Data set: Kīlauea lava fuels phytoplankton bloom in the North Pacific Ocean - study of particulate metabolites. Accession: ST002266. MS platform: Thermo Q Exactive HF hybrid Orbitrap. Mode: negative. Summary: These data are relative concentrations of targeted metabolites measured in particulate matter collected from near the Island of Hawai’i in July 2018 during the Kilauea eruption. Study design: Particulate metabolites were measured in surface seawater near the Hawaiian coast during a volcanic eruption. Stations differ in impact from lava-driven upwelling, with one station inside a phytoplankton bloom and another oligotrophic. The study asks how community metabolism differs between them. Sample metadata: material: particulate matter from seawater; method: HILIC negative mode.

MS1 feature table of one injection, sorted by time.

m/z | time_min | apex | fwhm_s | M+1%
212.873 | 20.91 | 7.3e4 | 18 | -
132.056 | 20.93 | 2.8e5 | 13 | -
157.123 | 20.93 | 2.8e5 | 401 | -
122.035 | 20.93 | 1.6e5 | 7 | -
81.045 | 20.93 | 1.3e5 | 22 | -
190.918 | 20.93 | 1.2e5 | 41 | -
61.010 | 20.93 | 1.1e5 | 23 | -
256.237 | 20.93 | 9.6e4 | 6 | -
82.040 | 20.93 | 9.5e4 | 6 | -
283.630 | 20.93 | 8.5e4 | 18 | -
166.952 | 20.93 | 7.7e4 | 8 | -
92.024 | 20.94 | 2.0e5 | 16 | -
60.957 | 20.94 | 1.4e5 | 18 | -
116.933 | 20.96 | 2.8e5 | 216 | -
258.911 | 20.96 | 7.7e4 | 28 | -
214.080 | 20.97 | 2.4e5 | 32 | -
156.942 | 20.97 | 6.2e4 | 10 | -
92.049 | 20.99 | 2.1e5 | 90 | -
61.004 | 21.00 | 1.5e5 | 8 | -
211.282 | 21.00 | 6.2e4 | 6 | -
60.967 | 21.02 | 1.4e5 | 15 | -
328.906 | 21.02 | 8.8e4 | 6 | -
234.947 | 21.02 | 7.4e4 | 6 | -
61.115 | 21.04 | 2.9e5 | 6 | -
60.869 | 21.05 | 2.7e5 | 8 | -
160.979 | 21.05 | 2.6e5 | 130 | -
60.947 | 21.05 | 1.6e5 | 22 | -
130.983 | 21.05 | 1.6e5 | 25 | -
249.971 | 21.05 | 1.1e5 | 38 | -
129.091 | 21.05 | 1.1e5 | 8 | -
227.733 | 21.07 | 1.4e5 | 53 | -
195.947 | 21.07 | 7.5e4 | 7 | -
60.967 | 21.08 | 1.4e5 | 12 | -
112.985 | 21.08 | 9.1e4 | 31 | -
95.979 | 21.08 | 8.4e4 | 32 | -
560.877 | 21.11 | 8.5e4 | 8 | -
118.965 | 21.13 | 2.9e5 | 47 | -
61.027 | 21.13 | 2.2e5 | 33 | -
228.927 | 21.13 | 9.4e4 | 6 | -
125.899 | 21.14 | 2.4e5 | 47 | -
258.912 | 21.14 | 9.9e4 | 17 | -
61.017 | 21.16 | 2.9e5 | 29 | -
224.878 | 21.16 | 1.2e5 | 42 | -
64.000 | 21.16 | 1.0e5 | 6 | -
270.066 | 21.17 | 9.2e4 | 36 | -
91.029 | 21.19 | 2.3e5 | 11 | -
145.051 | 21.19 | 1.8e5 | 12 | -
117.040 | 21.19 | 1.1e5 | 22 | -
370.859 | 21.19 | 7.1e4 | 7 | -
226.874 | 21.19 | 4.6e4 | 6 | -
132.056 | 21.20 | 3.3e5 | 7 | -
136.051 | 21.20 | 2.2e5 | 6 | -
122.035 | 21.20 | 2.0e5 | 13 | -
133.051 | 21.20 | 1.4e5 | 7 | -
150.066 | 21.20 | 1.2e5 | 8 | -
157.051 | 21.20 | 1.2e5 | 9 | -
65.013 | 21.20 | 1.2e5 | 4 | -
189.078 | 21.20 | 9.3e4 | 7 | -
95.024 | 21.20 | 8.9e4 | 11 | -
60.967 | 21.22 | 1.8e5 | 16 | -
237.125 | 21.22 | 8.3e4 | 11 | -
211.282 | 21.22 | 6.0e4 | 8 | -
120.056 | 21.24 | 2.5e5 | 12 | -
131.035 | 21.24 | 2.4e5 | 10 | -
130.040 | 21.24 | 1.6e5 | 6 | -
90.009 | 21.24 | 1.5e5 | 6 | -
118.040 | 21.24 | 1.4e5 | 6 | -
171.067 | 21.24 | 1.2e5 | 12 | -
263.912 | 21.24 | 8.4e4 | 11 | -
60.957 | 21.25 | 2.0e5 | 22 | -
60.974 | 21.25 | 1.5e5 | 39 | -
61.009 | 21.27 | 1.1e5 | 12 | -
348.870 | 21.28 | 1.8e5 | 83 | -
161.979 | 21.28 | 1.0e5 | 10 | -
348.913 | 21.28 | 6.0e4 | 10 | -
172.976 | 21.28 | 5.6e4 | 10 | -
560.877 | 21.30 | 1.0e5 | 16 | -
228.927 | 21.30 | 8.7e4 | 12 | -
84.008 | 21.30 | 5.6e4 | 7 | -
164.939 | 21.31 | 1.7e5 | 15 | -
61.036 | 21.31 | 1.6e5 | 13 | -
65.013 | 21.31 | 1.3e5 | 5 | -
86.024 | 21.31 | 7.5e4 | 5 | -
326.876 | 21.33 | 7.0e4 | 6 | -
171.138 | 21.36 | 1.3e5 | 88 | -
135.982 | 21.37 | 8.2e4 | 14 | -
60.869 | 21.40 | 3.4e5 | 6 | -
61.009 | 21.40 | 1.1e5 | 16 | -
271.901 | 21.40 | 9.6e4 | 8 | -
162.976 | 21.42 | 1.0e5 | 9 | -
61.003 | 21.44 | 2.1e5 | 11 | -
218.970 | 21.45 | 7.2e4 | 40 | -
356.871 | 21.45 | 6.2e4 | 6 | -
214.081 | 21.47 | 2.4e5 | 7 | -
61.010 | 21.47 | 1.3e5 | 7 | -
99.925 | 21.47 | 8.7e4 | 5 | -
60.979 | 21.48 | 1.4e5 | 5 | -
60.870 | 21.50 | 2.7e5 | 6 | -
171.067 | 21.53 | 3.4e5 | 5 | -
121.028 | 21.53 | 3.0e5 | 46 | -
146.072 | 21.53 | 2.9e5 | 5 | -
160.062 | 21.53 | 2.8e5 | 3 | -
186.078 | 21.53 | 2.6e5 | 6 | -
